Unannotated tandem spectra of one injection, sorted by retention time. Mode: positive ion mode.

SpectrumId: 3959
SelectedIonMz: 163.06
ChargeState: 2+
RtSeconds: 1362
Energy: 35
data:
- [97.0089, 0.071]
- [102.8376, 0.031]
- [114.8503, 0.058]
- [116.9044, 0.850]
- [126.9385, 0.153]
- [134.8605, 0.177]
- [144.8695, 1.000]

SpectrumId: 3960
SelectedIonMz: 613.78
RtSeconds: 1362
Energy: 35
data:
- [325.2529, 0.112]
- [365.0956, 0.127]
- [434.3259, 0.106]
- [450.4087, 0.111]
- [451.3040, 0.088]
- [452.3048, 0.089]
- [482.2738, 0.111]
- [484.4429, 0.257]
- [506.3101, 0.140]
- [523.2010, 0.092]
- [535.4355, 0.094]
- [548.2938, 0.288]
- [559.4661, 0.102]
- [569.4465, 0.102]
- [570.1594, 0.140]
- [572.1945, 0.089]
- [576.8825, 0.213]
- [578.2986, 0.373]
- [583.2378, 0.139]
- [586.5663, 0.109]
- [595.3483, 1.000]
- [596.2227, 0.704]

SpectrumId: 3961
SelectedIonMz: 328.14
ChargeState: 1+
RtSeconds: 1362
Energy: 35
data:
- [166.0819, 0.032]
- [274.1759, 0.067]
- [292.0796, 0.546]
- [310.0886, 1.000]

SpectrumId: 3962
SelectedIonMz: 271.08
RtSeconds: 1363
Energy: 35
data:
- [109.0564, 0.036]
- [138.9819, 0.158]
- [144.9273, 0.045]
- [162.9977, 0.049]
- [173.0451, 0.033]
- [177.0181, 0.034]
- [180.9459, 0.077]
- [193.0724, 0.095]
- [204.7862, 0.037]
- [206.9705, 0.062]
- [211.0817, 0.127]
- [213.1394, 0.035]
- [215.1021, 0.045]
- [217.1533, 0.048]
- [222.9001, 0.050]
- [225.1231, 0.054]
- [229.1248, 0.116]
- [235.0029, 0.209]
- [241.1862, 0.081]
- [242.9090, 0.075]
- [253.0641, 1.000]
- [253.9666, 0.060]

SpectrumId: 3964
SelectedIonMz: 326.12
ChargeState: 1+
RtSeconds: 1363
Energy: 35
data:
- [127.9172, 0.034]
- [144.8177, 0.035]
- [145.8212, 0.045]
- [162.8074, 0.040]
- [163.9178, 0.109]
- [236.1723, 0.317]
- [248.0495, 0.033]
- [254.0955, 0.079]
- [268.1288, 0.102]
- [269.1611, 0.360]
- [270.1308, 0.058]
- [272.0202, 0.275]
- [289.8279, 1.000]
- [291.0331, 0.044]
- [308.0648, 0.250]

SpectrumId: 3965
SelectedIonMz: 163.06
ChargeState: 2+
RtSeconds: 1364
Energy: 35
data:
- [114.7914, 0.139]
- [116.9318, 1.000]
- [126.9360, 0.100]
- [134.9010, 0.166]
- [144.8923, 0.992]

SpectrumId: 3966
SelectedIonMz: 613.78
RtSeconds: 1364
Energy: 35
data:
- [284.8636, 0.103]
- [312.2198, 0.069]
- [362.0111, 0.068]
- [381.2164, 0.069]
- [389.1553, 0.191]
- [405.2729, 0.076]
- [431.3052, 0.214]
- [432.8909, 0.069]
- [442.0172, 0.229]
- [443.1308, 0.167]
- [451.0673, 0.436]
- [464.1870, 0.112]
- [470.2090, 0.162]
- [474.7827, 0.071]
- [481.1334, 0.126]
- [534.4877, 0.139]
- [564.9515, 0.085]
- [568.1719, 0.312]
- [577.3836, 0.363]
- [582.3223, 0.090]
- [595.3078, 1.000]
- [596.3393, 0.915]

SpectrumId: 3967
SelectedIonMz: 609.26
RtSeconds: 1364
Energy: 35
data:
- [439.7960, 0.042]
- [476.1241, 0.031]
- [525.2386, 0.108]
- [537.2034, 0.044]
- [555.2782, 0.290]
- [573.2143, 0.050]
- [590.6136, 0.109]
- [591.3674, 1.000]

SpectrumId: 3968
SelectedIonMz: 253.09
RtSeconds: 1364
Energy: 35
data:
- [96.8826, 0.034]
- [126.9242, 0.085]
- [144.8949, 0.070]
- [162.8638, 0.206]
- [171.0143, 0.044]
- [188.9057, 0.118]
- [193.0428, 0.042]
- [199.0002, 0.212]
- [205.2241, 0.032]
- [207.0876, 0.324]
- [216.9335, 0.592]
- [224.9951, 0.044]
- [235.0145, 1.000]

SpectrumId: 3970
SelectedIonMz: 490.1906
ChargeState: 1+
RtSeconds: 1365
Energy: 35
data:
- [310.1352, 0.095]
- [454.2342, 0.036]
- [472.1574, 1.000]

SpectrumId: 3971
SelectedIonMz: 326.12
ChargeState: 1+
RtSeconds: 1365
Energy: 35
data:
- [144.8430, 0.049]
- [146.0336, 0.033]
- [162.9792, 0.080]
- [163.8718, 0.068]
- [223.9865, 0.032]
- [226.1963, 0.030]
- [236.1858, 0.255]
- [244.2749, 0.040]
- [254.0406, 0.066]
- [260.1626, 0.058]
- [269.1977, 0.537]
- [270.1770, 0.071]
- [271.8718, 0.282]
- [289.8200, 1.000]
- [308.0511, 0.259]
- [317.0203, 0.077]

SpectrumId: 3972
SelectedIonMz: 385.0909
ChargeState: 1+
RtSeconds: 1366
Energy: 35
data:
- [259.0312, 0.098]
- [265.0435, 0.086]
- [277.0229, 0.504]
- [294.8969, 0.939]
- [307.0515, 0.055]
- [324.9940, 0.831]
- [331.2803, 0.035]
- [336.9095, 0.041]
- [349.0326, 0.475]
- [367.1452, 1.000]
- [376.1667, 0.036]

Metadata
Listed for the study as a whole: food metagenome, blank sample
Mass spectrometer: LTQ-FT (Thermo Fisher Scientific)
Sample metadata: organism: food metagenome; food: Honey
Dataset: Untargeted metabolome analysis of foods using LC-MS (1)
